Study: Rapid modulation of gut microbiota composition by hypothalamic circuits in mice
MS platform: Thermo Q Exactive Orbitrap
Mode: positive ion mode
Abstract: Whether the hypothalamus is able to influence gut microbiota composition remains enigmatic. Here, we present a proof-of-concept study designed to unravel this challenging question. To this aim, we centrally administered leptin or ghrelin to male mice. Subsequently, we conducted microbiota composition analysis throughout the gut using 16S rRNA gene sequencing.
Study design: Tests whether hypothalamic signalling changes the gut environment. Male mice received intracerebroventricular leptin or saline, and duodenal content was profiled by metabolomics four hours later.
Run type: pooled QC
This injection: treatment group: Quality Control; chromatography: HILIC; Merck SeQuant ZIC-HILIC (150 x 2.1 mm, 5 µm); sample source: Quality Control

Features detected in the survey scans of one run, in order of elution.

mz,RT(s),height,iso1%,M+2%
105.042,6,7.8e5,-,-
768.552,9,3.8e4,-,-
60.045,13,3.9e5,-,-
137.046,13,3.5e5,-,-
107.967,13,3.2e5,-,-
79.990,13,3.1e5,-,-
81.042,13,1.0e5,-,-
353.324,13,9.5e4,-,-
62.060,13,6.5e4,-,-
82.048,16,6.6e5,-,-
758.568,16,3.2e4,-,-
116.071,22,1.1e6,-,-
112.087,22,1.8e5,-,-
83.080,22,1.5e5,-,-
122.071,22,1.3e5,-,-
124.087,22,1.2e5,-,-
136.087,22,1.2e5,-,-
137.082,22,1.1e5,-,-
140.082,22,1.0e5,-,-
138.102,22,8.0e4,-,-
150.103,22,7.1e4,-,-
111.092,22,7.0e4,-,-
110.071,22,6.9e4,-,-
126.102,22,6.4e4,-,-
95.057,22,5.0e4,-,-
156.077,22,4.5e4,-,-
170.092,22,4.4e4,-,-
154.097,22,4.3e4,-,-
131.081,22,4.3e4,-,-
227.125,22,4.3e4,-,-
182.092,22,3.8e4,-,-
148.087,22,3.5e4,-,-
125.082,22,3.5e4,-,-
123.092,22,3.4e4,-,-
166.097,22,3.2e4,-,-
134.071,22,3.0e4,-,-
144.077,22,2.9e4,-,-
142.097,22,2.6e4,-,-
184.108,22,2.6e4,-,-
88.076,26,4.1e5,-,-
60.081,26,1.4e5,-,-
68.050,26,3.5e4,-,-
282.100,26,3.2e4,-,-
105.042,29,9.2e5,-,-
64.016,29,7.6e5,-,-
79.990,29,3.0e5,-,-
148.993,29,1.9e5,-,-
121.974,29,7.7e4,-,-
744.553,29,4.4e4,-,-
92.037,32,4.7e4,-,-
103.011,32,3.1e4,-,-
79.990,39,2.6e5,-,-
83.081,39,1.4e5,-,-
94.053,42,4.1e5,-,-
82.053,42,7.0e4,-,-
97.076,42,6.3e4,-,-
98.071,42,5.4e4,-,-
300.289,42,4.1e4,-,-
81.049,42,3.0e4,-,-
95.063,45,5.3e4,-,-
102.055,45,3.8e4,-,-
309.242,52,9.2e5,-,-
312.289,52,1.4e5,-,-
520.508,55,1.2e6,35,-
353.268,55,7.9e5,-,-
372.310,55,7.6e5,-,-
369.351,55,7.2e5,-,-
279.232,55,1.5e5,-,-
354.336,55,8.6e4,-,-
377.321,55,6.3e4,-,-
171.149,58,1.2e6,10,-
121.065,58,1.1e6,-,-
324.289,58,7.6e5,-,-
139.112,58,6.2e5,-,-
212.128,58,4.8e5,-,-
337.237,58,4.4e5,-,-
180.102,58,4.1e5,-,-
179.064,58,3.4e5,-,-
251.185,58,3.3e5,-,-
339.253,58,3.0e5,-,-
369.263,58,2.1e5,-,-
321.242,58,1.9e5,-,-
214.180,58,1.8e5,-,-
309.206,58,1.4e5,-,-
239.164,58,1.3e5,-,-
304.175,58,1.1e5,-,-
284.185,58,1.1e5,-,-
389.255,58,1.1e5,-,-
155.107,58,1.1e5,-,-
297.242,58,1.1e5,-,-
293.211,58,1.0e5,-,-
223.169,58,1.0e5,-,-
211.133,58,9.8e4,-,-
408.310,58,8.3e4,-,-
175.132,58,7.2e4,-,-
83.066,58,6.6e4,-,-
440.336,58,5.0e4,-,-
60.045,62,1.1e6,-,-
261.126,62,8.2e5,-,-
256.175,62,6.1e5,-,-
210.149,62,5.4e5,-,-
239.149,62,4.2e5,-,-
300.201,62,4.1e5,-,-
61.040,62,3.0e5,-,-
182.985,62,2.6e5,-,-
291.170,62,2.5e5,-,-
372.248,62,2.4e5,-,-
388.254,62,2.3e5,-,-
520.331,62,2.0e5,-,-
115.087,62,1.9e5,-,-
358.233,62,1.9e5,-,-
285.217,62,1.6e5,-,-
209.138,62,9.8e4,-,-
226.165,62,8.9e4,-,-
186.149,62,7.8e4,-,-
220.133,62,7.4e4,-,-
181.133,65,1.7e5,-,-
385.244,65,1.2e5,-,-
300.192,65,8.2e4,-,-
215.139,69,8.1e5,-,-
201.123,69,7.7e5,-,-
136.112,69,3.6e5,-,-
144.102,69,1.8e5,-,-
216.196,69,1.4e5,-,-
192.138,69,6.7e4,-,-
192.105,69,3.3e4,-,-
88.039,72,8.3e5,-,-
114.091,72,3.6e5,-,-
217.118,72,1.7e5,-,-
150.091,72,1.3e5,-,-
125.071,72,4.3e4,-,-
170.096,72,3.5e4,-,-
126.066,72,3.3e4,-,-
71.060,75,3.2e5,-,-
123.085,75,1.9e5,-,-
108.081,75,8.7e4,-,-
128.082,75,3.0e4,-,-
158.096,79,6.9e5,-,-
228.159,79,3.5e5,-,-
516.299,79,3.3e5,32,-
180.102,79,3.2e5,-,-
212.164,79,2.8e5,-,-
112.087,79,1.8e5,-,-
371.243,79,1.8e5,-,-
154.086,79,1.7e5,-,-
60.081,79,1.6e5,-,-
124.087,79,1.4e5,-,-
98.071,79,1.4e5,-,-
353.232,79,1.4e5,-,-
357.276,79,1.3e5,-,-
136.087,79,1.2e5,-,-
389.254,79,1.0e5,-,-
294.227,79,1.0e5,-,-
97.076,79,1.0e5,-,-
62.060,79,8.7e4,-,-
144.081,79,8.1e4,-,-
111.092,79,8.0e4,-,-
404.265,79,7.7e4,-,-
140.082,79,7.7e4,-,-
85.076,79,7.7e4,-,-
122.071,79,7.4e4,-,-
638.346,79,6.1e4,-,-
125.107,79,4.5e4,-,-
139.087,79,3.5e4,-,-
123.100,79,3.4e4,-,-
116.107,79,3.2e4,-,-
116.071,82,1.0e6,-,-
242.138,82,9.5e5,-,-
245.095,82,6.5e5,-,-
244.154,82,3.5e5,-,-
256.154,82,2.9e5,-,-
268.154,82,1.7e5,-,-
129.066,82,1.6e5,-,-
129.102,82,1.4e5,-,-
339.252,82,1.4e5,-,-
172.097,82,6.5e4,-,-
222.149,82,4.3e4,-,-
357.355,82,4.2e4,-,-
420.331,82,2.7e4,-,-
100.076,85,1.2e6,-,-
563.265,85,5.0e5,-,-
151.096,85,5.0e5,-,-
168.123,85,4.4e5,-,-
64.016,85,4.3e5,-,-
105.042,85,4.0e5,-,-
247.111,85,3.9e5,-,-
98.060,85,3.9e5,-,-
346.179,85,3.8e5,-,-
186.112,85,2.6e5,-,-
79.990,85,2.5e5,-,-
258.170,85,2.0e5,-,-
81.042,85,1.1e5,-,-
89.060,85,5.9e4,-,-
182.081,85,4.5e4,-,-
256.175,89,1.2e6,-,-
238.144,89,1.0e6,-,-
245.149,89,9.5e5,-,-
239.149,89,8.5e5,-,-
424.305,89,6.8e5,-,-
160.097,89,5.8e5,-,-
356.254,89,5.4e5,-,-
376.189,89,4.7e5,-,-
358.179,89,3.4e5,-,-
360.194,89,3.2e5,-,-
212.128,89,2.6e5,-,-
83.040,89,2.2e5,-,-
214.107,89,1.5e5,-,-
158.081,89,1.4e5,-,-
123.018,89,1.1e5,-,-
118.065,89,7.0e4,-,-
260.149,89,5.9e4,-,-
274.165,89,5.3e4,-,-
342.238,92,1.2e6,15,-
344.261,92,1.2e6,-,-
279.137,92,1.2e6,-,-
79.041,92,1.0e6,-,-
112.076,92,1.0e6,-,-
149.074,92,7.7e5,-,-
344.227,92,5.9e5,-,-
328.222,92,5.7e5,-,-
372.249,92,5.7e5,-,-
80.049,92,4.8e5,-,-
243.170,92,3.4e5,-,-
231.134,92,3.2e5,23,-
344.217,92,3.1e5,-,-
215.139,92,2.6e5,-,-
115.050,92,2.3e5,-,-
316.186,92,1.9e5,-,-
390.205,92,1.7e5,-,-
146.081,92,1.6e5,-,-
416.205,92,1.6e5,-,-
230.102,92,1.0e5,-,-
498.378,92,8.4e4,-,-
89.071,92,8.3e4,-,-
204.123,92,6.6e4,-,-
301.175,92,6.1e4,-,-
83.051,92,4.5e4,-,-
314.207,95,8.3e5,-,-
102.091,95,6.0e5,8,-
358.233,95,3.3e5,19,-
443.286,95,3.3e5,-,-
217.118,95,3.2e5,-,-
399.260,95,3.0e5,-,-
401.239,95,3.0e5,-,-
325.212,95,3.0e5,-,-
469.302,95,2.9e5,-,-
362.174,95,2.6e5,-,-
83.080,95,1.9e5,-,-
376.223,95,1.8e5,-,-
457.301,95,9.6e4,-,-
128.071,95,5.1e4,-,-
385.244,98,9.0e5,16,-
533.325,98,6.8e5,-,-
246.152,98,6.4e5,-,-
302.171,98,4.5e5,-,-
388.253,98,3.9e5,-,-
170.117,98,3.6e5,-,-
152.107,98,2.7e5,-,-
401.185,98,2.5e5,-,-
126.091,98,2.0e5,-,-
373.106,98,1.7e5,-,-
250.159,98,1.4e5,-,-
229.154,98,1.1e5,-,-
299.139,98,6.9e4,-,-
340.084,102,1.2e6,13,-
139.050,102,1.1e6,-,-
357.111,102,9.0e5,14,-
187.108,102,5.2e5,-,-
427.291,102,4.8e5,-,-
404.227,102,3.7e5,-,-
193.159,102,2.2e5,-,-
255.065,102,1.9e5,-,-
202.107,102,1.3e5,-,-
256.102,102,1.2e5,-,-
223.169,102,1.0e5,-,-
459.227,102,7.2e4,-,-
135.117,102,6.7e4,-,-
166.080,102,2.6e4,-,-
542.354,105,7.0e5,-,-
346.197,105,6.6e5,-,-
417.216,105,6.3e5,-,-
198.112,105,3.9e5,-,-
227.175,105,3.7e5,-,-
243.101,105,3.6e5,-,-
484.363,105,3.0e5,25,-
479.250,105,2.1e5,-,-
348.158,105,1.7e5,-,-
373.222,105,1.6e5,-,-
290.116,105,1.5e5,-,-
204.069,105,6.5e4,-,-
432.280,108,1.8e5,-,-
178.123,108,1.1e5,-,-
483.317,108,5.3e4,-,-
481.327,111,9.6e5,28,-
262.165,111,7.4e5,-,-
261.144,111,5.0e5,-,-
376.153,111,4.4e5,-,-
154.050,111,4.2e5,-,-
464.300,111,3.5e5,-,-
178.090,111,3.4e5,-,-
227.139,111,1.8e5,-,-
390.235,111,1.8e5,-,-
83.041,111,1.3e5,-,-
127.087,111,1.2e5,-,-
316.132,111,9.6e4,-,-
326.207,111,6.3e4,-,-
127.050,111,4.8e4,-,-
243.134,111,4.5e4,-,-
314.171,111,4.3e4,-,-
330.202,115,1.3e6,17,-
373.208,115,1.0e6,-,-
190.090,115,6.5e5,-,-
184.097,115,6.4e5,-,-
83.058,115,3.9e5,-,-
208.064,115,3.7e5,-,-
316.186,115,3.6e5,-,-
277.121,115,3.4e5,-,-
114.055,115,3.3e5,-,-
472.222,115,2.8e5,-,-
176.038,115,2.7e5,-,-
130.061,115,2.6e5,-,-
358.197,115,2.0e5,-,-
295.078,115,1.8e5,-,-
247.128,115,1.8e5,-,-
141.113,115,1.5e5,-,-
154.062,115,1.4e5,-,-
415.254,115,1.4e5,-,-
290.142,115,1.3e5,-,-
362.137,115,1.2e5,-,-
431.232,115,1.2e5,-,-
230.102,115,1.2e5,-,-
401.239,115,1.2e5,-,-
375.169,115,1.1e5,-,-
390.169,115,1.0e5,-,-
272.131,115,8.6e4,-,-
111.055,115,7.7e4,-,-
459.281,115,6.9e4,-,-
132.077,115,6.7e4,-,-
446.238,115,6.5e4,-,-
457.265,115,5.7e4,-,-
405.180,115,4.8e4,-,-
142.123,115,4.1e4,-,-
148.043,115,4.0e4,-,-
140.071,115,3.1e4,-,-
300.191,118,1.1e6,-,-
314.207,118,7.0e5,-,-
286.176,118,4.1e5,-,-
176.074,118,2.9e5,-,-
259.165,118,1.7e5,-,-
234.185,118,1.6e5,-,-
476.306,118,1.5e5,-,-
501.336,118,1.3e5,-,-
195.174,118,1.2e5,-,-
177.164,118,1.2e5,-,-
413.239,118,1.1e5,-,-
340.222,118,9.3e4,-,-
360.212,118,8.9e4,-,-
166.123,118,8.3e4,-,-
328.186,118,8.0e4,-,-
255.134,118,7.7e4,-,-
470.297,118,7.3e4,-,-
229.118,118,4.3e4,-,-
269.149,118,4.2e4,-,-
182.118,118,4.0e4,-,-
419.196,118,3.7e4,-,-
83.047,118,2.8e4,-,-
417.234,121,3.9e5,-,-
157.105,121,3.7e5,-,-
123.085,121,3.7e5,-,-
344.217,121,2.1e5,-,-
173.128,121,2.1e5,-,-
213.123,121,1.2e5,-,-
172.097,121,1.1e5,-,-
614.316,121,1.1e5,-,-
504.248,121,8.7e4,-,-
638.389,121,7.5e4,-,-
188.074,121,7.3e4,-,-
555.349,121,3.9e4,-,-
89.071,121,3.1e4,-,-
162.112,121,2.7e4,-,-
249.090,124,1.1e6,-,-
844.686,124,9.4e5,52,21
298.096,124,5.8e5,-,-
425.239,124,5.2e5,24,-
497.358,124,4.6e5,-,-
190.107,124,2.4e5,-,-
480.332,124,2.3e5,-,-
334.143,124,2.0e5,-,-
185.128,124,1.9e5,-,-
332.163,124,1.6e5,-,-
816.656,124,1.4e5,-,-
155.118,124,1.4e5,-,-
568.456,124,1.1e5,-,-
170.081,124,1.1e5,-,-
399.223,124,9.6e4,-,-
168.102,124,6.7e4,-,-
455.286,124,4.3e4,-,-
444.245,128,8.0e5,18,-
669.414,128,6.1e5,38,-
183.113,128,4.7e5,-,-
